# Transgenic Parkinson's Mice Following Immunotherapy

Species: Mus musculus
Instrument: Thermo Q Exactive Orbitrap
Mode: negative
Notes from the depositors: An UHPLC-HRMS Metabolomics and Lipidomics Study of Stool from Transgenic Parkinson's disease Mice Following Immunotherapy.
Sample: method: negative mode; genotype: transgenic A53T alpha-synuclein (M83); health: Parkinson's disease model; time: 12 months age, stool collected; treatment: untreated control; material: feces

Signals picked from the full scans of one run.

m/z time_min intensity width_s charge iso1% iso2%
248.985 13.06 1.4e4 5 - - -
753.094 13.07 3.5e4 135 - - -
680.086 13.07 2.1e4 137 - - -
651.051 13.09 2.4e4 157 - - -
617.090 13.09 1.9e4 120 - - -
660.141 13.09 1.8e4 130 - - -
712.050 13.09 1.3e4 108 - - -
699.188 13.11 1.4e4 119 - - -
387.115 13.11 1.2e4 5 - - -
773.040 13.12 2.0e4 107 - - -
473.284 13.13 1.5e4 93 - - -
384.902 13.13 1.8e4 16 - - -
248.998 13.14 3.3e4 10 - - -
385.010 13.14 2.2e4 4 - - -
521.027 13.14 1.9e4 4 - - -
520.800 13.14 1.7e4 5 - - -
787.055 13.15 1.9e4 108 - - -
694.102 13.16 3.0e4 152 - - -
852.691 13.16 1.6e4 11 - - -
521.043 13.16 1.5e4 3 - - -
248.974 13.17 4.8e4 7 - - -
771.104 13.17 1.4e4 82 - - -
248.935 13.17 1.3e4 4 - - -
735.146 13.18 2.2e4 117 - - -
507.515 13.19 1.4e4 8 - - -
248.924 13.20 2.9e4 3 - - -
742.079 13.20 1.6e4 133 - - -
762.025 13.20 1.3e4 26 - - -
249.001 13.20 3.0e4 12 - - -
650.518 13.20 2.6e4 116 - - -
892.723 13.21 2.3e4 10 1 57 -
646.126 13.22 1.3e4 88 - - -
832.568 13.23 2.0e4 25 - - -
248.974 13.24 4.6e4 16 - - -
384.851 13.24 1.3e4 3 - - -
862.685 13.24 2.0e4 8 1 63 -
633.103 13.25 2.5e4 137 - - -
698.034 13.25 1.8e4 216 - - -
969.754 13.25 1.7e4 10 1 66 -
777.033 13.25 1.6e4 140 - - -
